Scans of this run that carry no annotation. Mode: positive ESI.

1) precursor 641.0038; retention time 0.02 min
BEGIN PEAKS
308.993[611];
518.004[562];
538.008[583];
562.011[1152];
582.016[1144];
602.022[9999];
603.024[1144];
641.006[1257]
END PEAKS

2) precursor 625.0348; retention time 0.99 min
BEGIN PEAKS
477.988[377];
540.006[1006];
558.016[352];
622.029[9999];
623.032[1842]
END PEAKS

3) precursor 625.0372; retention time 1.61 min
BEGIN PEAKS
477.989[352];
540.006[1017];
558.017[356];
622.029[9999];
623.032[1744]
END PEAKS

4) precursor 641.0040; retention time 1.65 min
BEGIN PEAKS
582.025[918];
602.024[9999];
603.025[1359];
637.985[485];
641.007[676]
END PEAKS

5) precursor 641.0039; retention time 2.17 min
BEGIN PEAKS
582.021[497];
602.023[9999];
603.027[2639];
622.029[571];
641.003[669]
END PEAKS

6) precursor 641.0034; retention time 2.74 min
BEGIN PEAKS
517.999[454];
540.010[644];
562.005[471];
582.016[828];
601.945[695];
602.021[9999];
603.025[1787];
604.029[546];
622.036[1120];
641.006[1437]
END PEAKS

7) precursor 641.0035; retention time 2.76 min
BEGIN PEAKS
582.014[890];
602.020[9999];
603.028[1764];
641.011[563]
END PEAKS

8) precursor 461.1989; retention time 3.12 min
BEGIN PEAKS
459.185[4917];
461.199[9999]
END PEAKS

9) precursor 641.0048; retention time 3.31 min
BEGIN PEAKS
455.984[780];
540.016[599];
541.998[549];
562.009[737];
582.025[686];
601.962[635];
602.022[9999];
603.022[2715];
622.032[953];
637.266[873];
637.969[570];
638.273[2346];
639.285[715]
END PEAKS

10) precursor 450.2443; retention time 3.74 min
BEGIN PEAKS
89.060[1025];
133.086[748];
155.069[1523];
196.085[540];
218.103[789];
447.238[2091];
447.736[644];
448.233[665];
450.245[9999]
END PEAKS

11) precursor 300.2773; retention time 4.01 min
BEGIN PEAKS
58.069[1332];
84.082[1028];
102.093[1028];
123.115[1285];
140.144[9999];
141.149[1111];
171.127[1373];
209.151[7323];
210.151[1069];
235.166[8778];
236.167[1583];
261.181[2087];
263.733[1321];
275.196[2988]
END PEAKS

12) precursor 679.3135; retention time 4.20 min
BEGIN PEAKS
155.069[357];
622.025[413];
679.314[9999]
END PEAKS

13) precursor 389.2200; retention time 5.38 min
BEGIN PEAKS
297.484[530];
389.219[9999]
END PEAKS

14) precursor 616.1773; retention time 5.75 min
BEGIN PEAKS
498.150[88];
540.003[95];
555.170[236];
556.170[93];
557.164[2534];
558.167[1216];
559.168[177];
614.183[704];
616.177[9999]
END PEAKS

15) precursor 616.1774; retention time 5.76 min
BEGIN PEAKS
498.150[108];
540.006[131];
555.169[196];
557.163[3310];
558.166[1293];
559.170[212];
614.181[654];
616.178[9999]
END PEAKS

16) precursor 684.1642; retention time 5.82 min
BEGIN PEAKS
184.075[1025];
437.192[1153];
498.153[704];
521.142[5322];
522.140[1274];
539.155[762];
594.169[5805];
595.174[2248];
596.179[740];
612.181[1573];
656.170[9999];
657.173[4440];
658.176[1103];
681.450[875]
END PEAKS

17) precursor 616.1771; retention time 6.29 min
BEGIN PEAKS
184.074[229];
351.961[227];
455.988[221];
475.993[333];
477.988[439];
540.005[867];
555.169[232];
557.164[2990];
558.010[307];
558.166[1562];
559.171[241];
572.153[242];
614.182[735];
616.177[9999]
END PEAKS

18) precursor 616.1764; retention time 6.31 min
BEGIN PEAKS
184.074[313];
393.970[323];
413.975[231];
415.968[325];
475.991[299];
477.989[437];
498.149[227];
540.004[901];
555.163[277];
557.163[2457];
558.018[583];
558.164[1417];
614.174[875];
616.177[9999]
END PEAKS

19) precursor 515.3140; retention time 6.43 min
BEGIN PEAKS
86.098[699];
104.108[4140];
146.981[1847];
313.273[2315];
314.278[367];
459.248[9999];
460.252[1286];
478.329[652]
END PEAKS

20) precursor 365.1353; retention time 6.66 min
BEGIN PEAKS
133.101[2978];
184.071[2355];
288.195[2895];
365.134[9999]
END PEAKS

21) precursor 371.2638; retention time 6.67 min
BEGIN PEAKS
58.968[489];
104.104[495];
122.095[555];
134.094[660];
146.099[1143];
154.939[621];
198.968[1177];
216.979[995];
264.266[742];
297.989[495];
368.258[5146];
369.205[731];
369.260[9999];
371.267[890]
END PEAKS

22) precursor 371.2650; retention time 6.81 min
BEGIN PEAKS
107.085[4796];
134.097[5101];
180.958[8063];
184.072[7348];
190.963[5154];
198.962[8674];
216.977[7194];
240.026[3979];
264.268[8624];
309.003[3979];
362.260[5764];
368.257[5000];
369.269[9999]
END PEAKS

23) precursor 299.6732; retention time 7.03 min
BEGIN PEAKS
104.108[5551];
112.992[3562];
125.000[2278];
131.001[4113];
136.932[2210];
149.011[1606];
154.941[3332];
172.951[1841];
180.956[2030];
184.072[9999];
190.963[1673];
198.968[1606];
216.977[2956];
228.977[2231]
END PEAKS

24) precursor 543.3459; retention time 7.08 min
BEGIN PEAKS
86.098[710];
104.108[3091];
146.981[2130];
184.071[715];
341.304[1992];
487.278[9999];
488.283[1182];
506.359[416]
END PEAKS

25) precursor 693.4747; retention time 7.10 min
BEGIN PEAKS
104.109[120];
146.983[155];
184.072[3830];
185.079[155];
311.293[338];
341.303[287];
511.365[125];
693.477[9999]
END PEAKS

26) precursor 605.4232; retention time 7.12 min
BEGIN PEAKS
104.108[220];
184.073[1335];
185.076[65];
341.303[141];
342.306[177];
425.335[50];
465.353[74];
473.297[50];
473.326[55];
487.280[121];
546.338[66];
605.424[9999]
END PEAKS

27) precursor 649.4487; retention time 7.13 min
BEGIN PEAKS
184.072[4516];
264.264[151];
603.167[139];
633.180[291];
646.401[203];
647.195[272];
647.697[378];
649.450[9999]
END PEAKS

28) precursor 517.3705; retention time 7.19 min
BEGIN PEAKS
184.070[574];
517.371[9999]
END PEAKS

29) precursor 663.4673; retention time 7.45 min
BEGIN PEAKS
86.096[52];
184.073[1130];
185.076[110];
203.071[92];
341.302[79];
477.370[72];
663.466[9999]
END PEAKS

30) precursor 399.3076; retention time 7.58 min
BEGIN PEAKS
125.002[77];
175.013[257];
184.073[139];
231.061[88];
231.077[107];
331.211[151];
337.204[151];
340.224[75];
399.307[9999]
END PEAKS

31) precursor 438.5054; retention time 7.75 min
BEGIN PEAKS
184.075[472];
438.504[9999]
END PEAKS

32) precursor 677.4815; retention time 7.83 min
BEGIN PEAKS
184.073[1869];
185.076[190];
313.271[210];
677.481[9999]
END PEAKS

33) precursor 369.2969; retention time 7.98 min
BEGIN PEAKS
311.293[6025];
312.296[1479];
369.298[9999]
END PEAKS

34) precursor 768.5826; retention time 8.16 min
BEGIN PEAKS
86.098[329];
146.981[1315];
184.072[9999];
185.077[484];
625.522[512];
626.525[334];
629.552[416];
707.501[1195];
708.499[548];
709.517[741];
710.514[361];
766.573[1184];
768.588[775]
END PEAKS

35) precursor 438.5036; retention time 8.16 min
BEGIN PEAKS
163.016[528];
184.072[1243];
371.225[727];
438.504[9999]
END PEAKS

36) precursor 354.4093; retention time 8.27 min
BEGIN PEAKS
86.101[259];
124.999[360];
184.073[3095];
185.079[351];
242.286[354];
264.270[1693];
354.408[9999]
END PEAKS

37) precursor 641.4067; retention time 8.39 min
BEGIN PEAKS
184.071[245];
255.232[150];
283.265[230];
311.295[210];
638.374[187];
638.582[140];
639.392[2176];
641.408[9999]
END PEAKS

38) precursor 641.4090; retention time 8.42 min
BEGIN PEAKS
184.072[345];
282.278[246];
283.264[295];
309.278[150];
339.219[185];
556.350[145];
638.378[149];
639.395[2113];
641.408[9999]
END PEAKS

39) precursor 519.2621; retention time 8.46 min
BEGIN PEAKS
184.073[417];
516.351[349];
519.262[9999]
END PEAKS

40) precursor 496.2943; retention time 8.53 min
BEGIN PEAKS
140.066[360];
494.566[9999];
496.294[1454]
END PEAKS

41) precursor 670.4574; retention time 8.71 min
BEGIN PEAKS
184.074[569];
283.269[409];
311.294[501];
312.299[295];
505.348[261];
667.420[640];
668.408[246];
668.618[301];
670.458[9999]
END PEAKS

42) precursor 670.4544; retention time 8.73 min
BEGIN PEAKS
184.073[566];
283.263[580];
311.295[391];
670.458[9999]
END PEAKS

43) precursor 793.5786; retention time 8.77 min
BEGIN PEAKS
86.097[348];
146.982[1255];
184.072[9999];
185.075[1041];
605.551[3347];
606.553[1520];
607.559[314];
651.537[1338];
652.539[550];
655.567[663];
733.513[609];
793.589[304]
END PEAKS

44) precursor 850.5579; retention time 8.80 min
BEGIN PEAKS
86.098[855];
146.982[5400];
184.073[7748];
185.074[746];
599.502[1997];
600.504[1033];
671.505[803];
723.495[4414];
724.499[1204];
782.567[9999];
783.571[5522];
784.574[1481];
795.500[776];
848.576[1339]
END PEAKS

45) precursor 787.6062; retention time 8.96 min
BEGIN PEAKS
146.981[1017];
184.073[9999];
185.076[1000];
600.505[353];
601.509[331];
725.502[420];
783.572[352];
784.576[1014]
END PEAKS

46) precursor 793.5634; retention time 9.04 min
BEGIN PEAKS
86.098[504];
146.981[2556];
184.072[9999];
185.075[626];
599.502[538];
605.551[2810];
606.555[1434];
651.534[3393];
652.538[1571];
655.572[640];
733.518[1135];
735.523[630];
737.477[479];
782.565[740]
END PEAKS

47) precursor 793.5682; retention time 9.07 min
BEGIN PEAKS
146.982[2695];
184.073[9999];
185.076[709];
605.553[2546];
606.555[1201];
611.464[581];
651.537[2566];
652.536[1056];
723.494[525];
733.512[1097];
735.461[506];
735.526[676];
737.478[484];
782.569[577]
END PEAKS

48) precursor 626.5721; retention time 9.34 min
BEGIN PEAKS
255.231[1564];
269.247[1190];
283.264[3520];
284.267[698];
297.275[660];
370.329[676];
478.989[524];
540.003[616];
541.009[1013];
622.024[508];
623.031[9999];
624.034[4055];
625.035[546];
626.575[2575]
END PEAKS

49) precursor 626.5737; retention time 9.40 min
BEGIN PEAKS
255.231[1545];
256.230[551];
269.245[2229];
283.261[4357];
284.265[929];
297.278[1640];
311.294[532];
370.332[548];
541.012[1404];
559.016[536];
623.030[9999];
624.033[3899];
625.034[829];
626.573[3227]
END PEAKS

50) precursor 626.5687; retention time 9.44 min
BEGIN PEAKS
255.230[2024];
269.246[2455];
283.263[5043];
284.268[617];
297.278[1334];
311.294[623];
370.330[924];
476.995[529];
541.008[945];
559.017[757];
623.034[9999];
624.036[4355];
624.747[1158];
626.572[2274]
END PEAKS

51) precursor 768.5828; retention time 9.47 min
BEGIN PEAKS
86.098[1102];
146.981[5136];
184.073[9999];
341.304[2320];
563.541[2741];
564.547[903];
585.521[1025];
627.536[8871];
628.538[3886];
629.542[1136];
709.514[8583];
710.519[3108];
711.522[848];
768.588[6899]
END PEAKS

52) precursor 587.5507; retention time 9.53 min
BEGIN PEAKS
586.050[193];
587.549[9999]
END PEAKS

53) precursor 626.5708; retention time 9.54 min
BEGIN PEAKS
255.231[3374];
269.248[3410];
270.253[842];
283.263[6552];
284.266[1138];
297.276[1366];
311.294[840];
370.335[1174];
478.985[663];
541.009[1488];
623.031[9999];
624.035[4731];
624.753[1094];
626.573[3252]
END PEAKS

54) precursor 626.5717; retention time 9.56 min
BEGIN PEAKS
255.232[2252];
256.234[631];
269.247[2590];
270.251[720];
283.262[5991];
284.267[976];
297.278[1642];
311.292[738];
370.329[910];
541.007[1240];
623.033[9999];
624.035[3564];
624.746[635];
626.571[3005]
END PEAKS

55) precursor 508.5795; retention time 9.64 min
BEGIN PEAKS
256.303[265];
493.561[275];
506.564[282];
508.582[9999]
END PEAKS

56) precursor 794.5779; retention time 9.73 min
BEGIN PEAKS
86.099[599];
146.982[2641];
164.007[771];
184.073[9999];
606.554[982];
613.482[687];
650.523[801];
653.548[1254];
654.559[702];
735.528[1415];
780.556[795];
782.569[1112];
791.547[962];
792.589[615]
END PEAKS

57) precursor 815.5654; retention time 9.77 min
BEGIN PEAKS
86.098[327];
146.981[741];
184.072[9999];
185.074[741];
207.997[574];
812.529[494];
812.619[480];
815.563[2661]
END PEAKS

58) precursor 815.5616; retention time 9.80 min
BEGIN PEAKS
146.981[803];
184.073[9999];
185.075[537];
207.997[752];
628.535[383];
629.541[417];
755.503[399];
812.522[479];
812.612[517];
813.613[381];
815.563[3647]
END PEAKS

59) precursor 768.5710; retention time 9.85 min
BEGIN PEAKS
120.966[971];
146.981[3003];
164.007[2517];
184.073[9999];
341.303[1638];
563.541[1792];
564.544[920];
605.550[821];
624.505[1008];
627.535[6572];
628.536[3186];
709.515[4060];
710.519[1706];
766.575[840]
END PEAKS

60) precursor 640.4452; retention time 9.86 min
BEGIN PEAKS
253.215[749];
255.232[2756];
256.235[770];
281.247[1359];
283.264[2739];
284.266[1102];
297.277[353];
309.279[2132];
310.284[787];
311.294[816];
638.571[2529];
638.749[1291];
640.448[9999]
END PEAKS

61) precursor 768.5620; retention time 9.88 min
BEGIN PEAKS
86.097[1169];
120.967[1374];
146.982[3808];
164.007[3640];
184.072[9999];
195.002[1246];
341.306[3391];
385.274[1407];
563.539[1937];
625.521[1308];
627.535[7734];
628.538[2971];
709.512[5761];
710.523[1927]
END PEAKS

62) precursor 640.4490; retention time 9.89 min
BEGIN PEAKS
145.101[365];
253.220[369];
255.230[3410];
256.230[393];
281.247[1210];
282.260[348];
283.263[2851];
284.267[605];
309.279[1927];
311.292[393];
638.571[1531];
638.749[589];
640.445[9999]
END PEAKS

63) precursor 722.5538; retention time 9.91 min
BEGIN PEAKS
86.097[130];
184.073[3803];
185.076[270];
186.077[120];
577.521[181];
578.526[893];
579.521[319];
685.438[136];
720.588[363];
722.556[9999]
END PEAKS

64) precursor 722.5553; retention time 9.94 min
BEGIN PEAKS
184.073[9999];
185.075[491];
577.506[377];
578.521[1933];
579.529[510];
722.555[8134]
END PEAKS

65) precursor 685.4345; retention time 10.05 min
BEGIN PEAKS
184.073[558];
311.293[996];
312.296[540];
682.634[888];
682.796[3222];
683.127[3757];
683.463[2035];
683.636[528];
683.791[991];
685.436[9999]
END PEAKS

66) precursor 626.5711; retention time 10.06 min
BEGIN PEAKS
255.231[4902];
256.237[682];
269.247[6943];
270.251[1476];
283.261[9999];
284.266[2019];
297.278[3008];
298.280[703];
311.292[881];
541.012[955];
623.030[6298];
624.032[2663];
625.035[437];
626.572[5000]
END PEAKS

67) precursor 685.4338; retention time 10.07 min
BEGIN PEAKS
184.075[641];
283.271[373];
311.294[1418];
398.364[514];
682.634[609];
682.792[3017];
683.129[4382];
683.462[2395];
683.639[377];
683.795[909];
685.435[9999]
END PEAKS

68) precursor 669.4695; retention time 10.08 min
BEGIN PEAKS
158.963[454];
226.953[880];
283.262[1171];
311.295[1324];
667.935[499];
669.469[9999]
END PEAKS

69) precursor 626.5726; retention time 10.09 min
BEGIN PEAKS
255.231[4580];
256.233[1042];
269.246[6113];
270.250[1727];
283.263[9999];
284.266[2223];
297.278[3025];
298.281[848];
311.293[954];
370.331[485];
541.010[641];
623.031[6166];
624.036[2807];
626.572[4863]
END PEAKS

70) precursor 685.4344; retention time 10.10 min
BEGIN PEAKS
184.073[620];
283.262[511];
311.294[1115];
312.293[452];
682.795[5537];
683.126[4787];
683.460[3086];
683.635[566];
683.795[1197];
685.437[9999]
END PEAKS

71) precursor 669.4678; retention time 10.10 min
BEGIN PEAKS
226.951[1225];
283.266[863];
311.293[1127];
333.205[393];
666.467[349];
669.466[9999]
END PEAKS

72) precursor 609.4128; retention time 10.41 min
BEGIN PEAKS
129.990[715];
200.947[838];
255.229[1315];
283.263[1015];
609.413[9999]
END PEAKS

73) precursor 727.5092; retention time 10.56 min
BEGIN PEAKS
146.983[745];
184.074[624];
685.435[751];
725.537[516];
727.508[9999]
END PEAKS

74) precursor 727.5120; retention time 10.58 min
BEGIN PEAKS
148.998[646];
158.966[492];
184.072[611];
216.922[818];
226.949[599];
686.442[676];
725.502[705];
727.514[9999]
END PEAKS

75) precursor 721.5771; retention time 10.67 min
BEGIN PEAKS
184.074[768];
216.921[453];
226.951[1310];
347.295[417];
348.290[366];
397.274[9999];
398.278[2091];
399.273[458];
577.524[435];
719.462[467];
721.578[7729]
END PEAKS

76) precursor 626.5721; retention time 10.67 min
BEGIN PEAKS
158.963[1041];
216.924[1770];
226.951[1885];
255.231[5229];
269.246[9179];
270.250[2514];
283.263[9999];
284.266[2668];
297.277[4790];
311.294[982];
541.004[970];
623.030[7680];
624.031[3198];
626.572[6376]
END PEAKS

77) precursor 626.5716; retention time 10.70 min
BEGIN PEAKS
158.963[684];
216.922[735];
226.950[1399];
255.231[5551];
269.248[8061];
270.251[1579];
283.262[9999];
284.265[1737];
297.278[3796];
298.282[1010];
311.294[1285];
623.030[6865];
624.029[2315];
626.575[5566]
END PEAKS

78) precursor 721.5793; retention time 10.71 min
BEGIN PEAKS
184.073[2118];
226.952[1027];
347.289[699];
397.274[9999];
398.277[2054];
399.278[699];
719.450[418];
719.499[450];
721.579[8163]
END PEAKS

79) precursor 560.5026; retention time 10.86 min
BEGIN PEAKS
226.951[234];
560.501[9999]
END PEAKS

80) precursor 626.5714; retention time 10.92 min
BEGIN PEAKS
158.963[1422];
226.951[1606];
255.231[6039];
256.234[1286];
269.247[9516];
270.252[1959];
283.262[9999];
284.266[1786];
297.277[4304];
560.502[4565];
561.505[1302];
623.031[7880];
624.034[2986];
626.574[5952]
END PEAKS

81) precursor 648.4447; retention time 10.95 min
BEGIN PEAKS
226.951[428];
269.247[303];
409.266[281];
648.447[9999]
END PEAKS

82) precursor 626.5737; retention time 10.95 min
BEGIN PEAKS
90.979[1116];
226.949[2251];
255.233[5595];
269.247[9999];
270.249[1274];
283.261[9872];
284.265[2384];
297.279[4780];
541.007[1355];
560.505[7358];
561.501[1726];
623.032[9662];
624.031[4111];
626.572[6747]
END PEAKS

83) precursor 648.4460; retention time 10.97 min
BEGIN PEAKS
226.952[432];
283.262[407];
648.443[9999]
END PEAKS

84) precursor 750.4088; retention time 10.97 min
BEGIN PEAKS
121.102[405];
226.951[400];
266.285[320];
279.268[546];
364.262[461];
385.275[4648];
386.274[832];
607.512[356];
709.382[9999];
710.386[4743];
711.381[4848];
712.383[1846];
713.378[318];
747.487[446]
END PEAKS

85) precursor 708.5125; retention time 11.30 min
BEGIN PEAKS
226.950[574];
265.961[1036];
439.205[1623];
495.267[5707];
496.273[2741];
551.329[9794];
552.336[3103];
553.338[500];
607.392[9999];
608.393[3859];
609.392[618];
663.456[8881];
664.458[4350];
665.458[897]
END PEAKS

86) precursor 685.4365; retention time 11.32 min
BEGIN PEAKS
685.437[9999]
END PEAKS

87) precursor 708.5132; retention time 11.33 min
BEGIN PEAKS
265.959[757];
439.199[1117];
495.268[6362];
496.270[2549];
551.328[9149];
552.334[4387];
553.329[547];
607.391[9999];
608.393[4399];
609.389[847];
663.384[661];
663.455[9252];
664.458[4682];
665.460[1532]
END PEAKS

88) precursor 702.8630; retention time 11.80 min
BEGIN PEAKS
90.978[575];
158.963[1853];
226.950[9999];
227.952[548];
265.960[724];
294.939[518];
362.927[1338];
430.917[592]
END PEAKS

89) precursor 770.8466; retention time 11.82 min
BEGIN PEAKS
158.963[1780];
184.073[568];
226.951[9999];
227.955[415];
265.963[714];
294.934[505];
362.926[2052];
363.945[351];
430.912[1738];
626.527[411];
727.462[841];
728.462[396]
END PEAKS

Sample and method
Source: Mus musculus
Mass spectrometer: impact
Preparation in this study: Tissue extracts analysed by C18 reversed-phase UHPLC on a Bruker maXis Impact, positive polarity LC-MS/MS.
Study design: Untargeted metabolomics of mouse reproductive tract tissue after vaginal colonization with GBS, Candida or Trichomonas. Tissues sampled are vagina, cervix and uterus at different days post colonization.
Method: C18 RP-UHPLC positive maXis Impact
Material: uterus
Treatment: Candida colonization
